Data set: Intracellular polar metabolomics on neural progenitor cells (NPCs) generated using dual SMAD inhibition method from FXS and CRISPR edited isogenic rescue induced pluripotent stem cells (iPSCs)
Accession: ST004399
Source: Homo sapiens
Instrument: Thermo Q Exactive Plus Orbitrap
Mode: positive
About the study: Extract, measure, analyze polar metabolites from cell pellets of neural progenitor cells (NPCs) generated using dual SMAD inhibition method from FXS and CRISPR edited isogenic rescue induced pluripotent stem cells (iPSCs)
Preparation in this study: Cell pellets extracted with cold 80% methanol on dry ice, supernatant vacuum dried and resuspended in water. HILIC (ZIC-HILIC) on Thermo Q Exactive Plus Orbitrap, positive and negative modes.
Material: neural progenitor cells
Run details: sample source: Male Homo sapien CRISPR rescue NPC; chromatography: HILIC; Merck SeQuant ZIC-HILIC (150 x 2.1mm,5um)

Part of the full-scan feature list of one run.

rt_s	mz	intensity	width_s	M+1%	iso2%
632	707.644	9.5e4	22	-	-
632	118.091	8.5e4	89	-	-
632	158.165	5.4e4	22	-	-
634	111.092	7.7e5	203	-	-
634	177.102	4.8e5	59	-	-
634	621.945	2.5e5	23	-	-
634	993.104	1.7e5	17	-	-
634	179.118	1.4e5	43	-	-
634	831.584	1.0e5	13	130	-
634	832.085	9.5e4	19	-	-
634	166.134	8.6e4	37	-	-
634	622.070	8.6e4	16	-	-
634	825.584	8.4e4	12	-	-
634	180.113	7.8e4	34	-	-
634	699.641	7.7e4	17	-	-
634	190.097	6.1e4	24	-	-
634	196.116	4.7e4	16	-	-
634	207.113	4.6e4	10	-	-
635	993.504	5.7e5	17	14	-
635	993.905	4.2e5	17	-	-
635	994.106	3.2e5	9	-	-
635	78.881	2.8e5	17	-	-
635	78.897	2.8e5	17	-	-
635	238.038	2.5e5	12	-	-
635	78.913	2.4e5	14	-	-
635	78.865	2.2e5	14	-	-
635	234.077	1.7e5	39	-	-
635	78.929	1.3e5	17	-	-
635	713.073	1.2e5	12	-	-
635	701.926	1.1e5	20	-	-
635	92.047	1.1e5	17	-	-
635	91.991	9.8e4	19	-	-
635	78.849	8.7e4	17	-	-
635	707.216	7.5e4	7	-	-
635	173.128	6.3e4	137	-	-
635	220.925	5.8e4	16	-	-
635	106.100	5.4e4	13	-	-
637	993.304	4.5e5	20	30	-
637	92.009	1.6e5	13	-	-
637	703.644	1.5e5	14	-	-
637	92.065	6.4e4	16	-	-
637	701.500	5.9e4	14	-	-
637	156.102	5.8e4	35	-	-
638	621.819	4.0e5	19	-	-
638	158.129	1.3e5	23	-	-
638	280.984	9.0e4	45	-	-
638	330.073	7.0e4	32	-	-
638	78.945	6.2e4	13	-	-
638	713.216	6.0e4	19	-	-
638	210.124	5.6e4	30	-	-
638	169.133	5.1e4	10	-	-
640	993.705	5.2e5	17	-	-
640	206.152	4.1e5	16	25	-
640	250.051	1.8e5	30	-	-
640	703.787	1.0e5	20	-	-
640	294.202	6.8e4	20	-	-
640	201.973	5.8e4	26	-	-
640	75.057	5.5e4	13	-	-
640	264.192	5.5e4	14	-	-
641	621.067	4.8e5	17	-	-
641	104.119	4.4e5	24	-	-
641	259.092	1.1e5	10	-	-
641	280.186	9.9e4	22	-	-
641	223.165	7.9e4	27	-	-
642	209.149	1.1e5	27	-	-
642	590.089	9.2e4	9	-	-
642	91.054	8.8e4	6	-	-
642	194.093	6.5e4	172	-	-
642	619.066	6.5e4	19	-	-
642	156.149	5.3e4	14	-	-
642	186.196	5.1e4	16	-	-
642	161.128	4.6e4	23	-	-
642	712.218	4.6e4	7	-	-
642	219.106	4.6e4	20	-	-
644	248.076	2.3e5	13	-	-
644	277.103	1.9e5	12	-	-
644	309.165	1.4e5	20	-	-
644	156.138	5.4e4	52	-	-
644	105.099	4.9e4	9	-	-
644	313.176	3.7e4	12	-	-
645	307.083	5.3e5	12	21	-
645	106.106	2.9e5	33	-	-
645	635.143	2.3e5	12	-	-
645	316.190	1.8e5	24	-	-
645	146.129	7.4e4	32	-	-
645	333.169	6.6e4	30	-	-
645	312.213	5.2e4	7	-	-
645	712.505	5.1e4	14	-	-
645	298.197	4.5e4	7	-	-
647	263.087	2.5e5	14	-	-
647	669.078	8.4e4	12	-	-
647	89.108	7.0e4	33	-	-
647	210.112	6.4e4	112	-	-
648	96.064	5.5e4	36	-	-
648	278.248	5.0e4	26	-	-
650	250.093	3.9e5	55	-	-
650	245.077	1.6e5	10	-	-
650	271.053	1.2e5	9	-	-
650	179.154	1.1e5	26	-	-
650	712.362	8.5e4	9	-	-
650	618.073	6.8e4	17	-	-
650	196.116	4.5e4	17	-	-
650	156.066	3.9e4	16	-	-
651	202.997	8.7e4	10	-	-
651	105.074	6.0e4	20	-	-
651	126.066	4.2e4	20	-	-
653	91.055	9.5e4	16	-	-
653	103.087	6.5e4	91	-	-
653	168.113	5.3e4	20	-	-
653	123.060	4.5e4	9	-	-
653	304.300	3.9e4	7	-	-
654	204.123	9.6e4	46	-	-
654	136.067	6.1e4	6	-	-
655	167.093	6.0e4	92	-	-
655	122.097	4.0e4	23	-	-
655	154.050	4.0e4	7	-	-
657	563.949	7.5e4	10	-	-
657	561.969	5.9e4	10	-	-
657	109.029	4.7e4	19	-	-
657	184.097	4.3e4	13	-	-
658	141.051	4.5e5	125	-	-
658	523.971	3.7e5	13	20	-
658	444.031	2.0e5	27	-	-
658	222.116	1.6e5	102	-	-
658	97.029	9.3e4	20	-	-
658	604.922	8.3e4	17	-	-
658	528.926	7.9e4	14	-	-
658	530.033	7.5e4	13	-	-
658	212.087	6.0e4	23	-	-
658	87.045	4.3e4	9	-	-
660	256.030	3.7e5	13	15	-
660	524.955	2.4e5	16	16	-
660	164.128	1.1e5	29	-	-
660	165.070	5.3e4	20	-	-
660	383.217	4.4e4	35	-	-
661	297.057	2.7e5	13	-	-
661	274.040	1.2e5	14	-	-
661	206.081	5.3e4	39	-	-
661	117.066	4.0e4	19	-	-
663	264.071	9.9e4	11	-	-
663	846.941	8.3e4	10	-	-
663	268.116	7.6e4	40	-	-
663	212.104	7.3e4	17	-	-
663	309.129	5.4e4	10	-	-
663	180.044	5.0e4	13	-	-
663	120.081	3.9e4	16	-	-
664	268.118	8.7e4	53	-	-
664	243.026	6.8e4	14	-	-
664	179.048	6.2e4	29	-	-
664	123.060	5.1e4	9	-	-
664	98.984	5.0e4	11	-	-
664	177.095	4.6e4	23	-	-
664	150.091	4.1e4	11	-	-
665	161.071	5.4e4	126	-	-
665	223.154	5.3e4	56	-	-
667	130.159	7.2e5	83	-	-
667	403.999	1.9e5	16	-	-
667	91.054	8.3e4	11	-	-
667	180.138	5.8e4	46	-	-
667	184.108	5.4e4	91	-	-
667	196.097	4.9e4	19	-	-
667	388.342	4.7e4	24	-	-
667	333.168	4.5e4	14	-	-
667	122.060	4.4e4	22	-	-
668	362.985	1.6e5	14	-	-
668	382.959	1.3e5	16	-	-
668	141.121	1.2e5	17	-	-
668	298.187	9.3e4	20	-	-
668	460.949	5.8e4	16	-	-
668	213.094	5.7e4	55	-	-
668	384.967	4.8e4	10	-	-
670	341.003	2.5e5	16	-	-
670	400.970	2.1e5	17	-	-
670	606.084	9.3e4	12	-	-
670	617.947	7.7e4	17	-	-
670	440.962	7.2e4	24	-	-
670	136.067	6.0e4	13	-	-
670	237.164	4.7e4	10	-	-
670	210.124	4.3e4	16	-	-
670	127.050	4.3e4	22	-	-
670	419.977	4.1e4	16	-	-
670	193.122	4.1e4	13	-	-
671	213.123	2.7e5	95	-	-
671	168.138	4.5e4	37	-	-
671	172.112	4.5e4	20	-	-
673	248.113	5.8e4	45	-	-
673	150.112	5.1e4	30	-	-
674	219.106	4.8e4	13	-	-
674	175.108	3.7e4	13	-	-
676	233.655	5.2e4	14	-	-
676	417.376	4.3e4	24	-	-
676	233.149	4.1e4	10	-	-
677	195.113	5.6e5	45	14	-
677	130.086	4.3e5	20	-	-
677	194.129	3.0e5	26	-	-
677	151.087	2.8e5	102	-	-
677	212.139	2.8e5	22	-	-
677	230.150	1.1e5	40	-	-
677	546.987	1.0e5	14	-	-
677	136.067	5.1e4	7	-	-
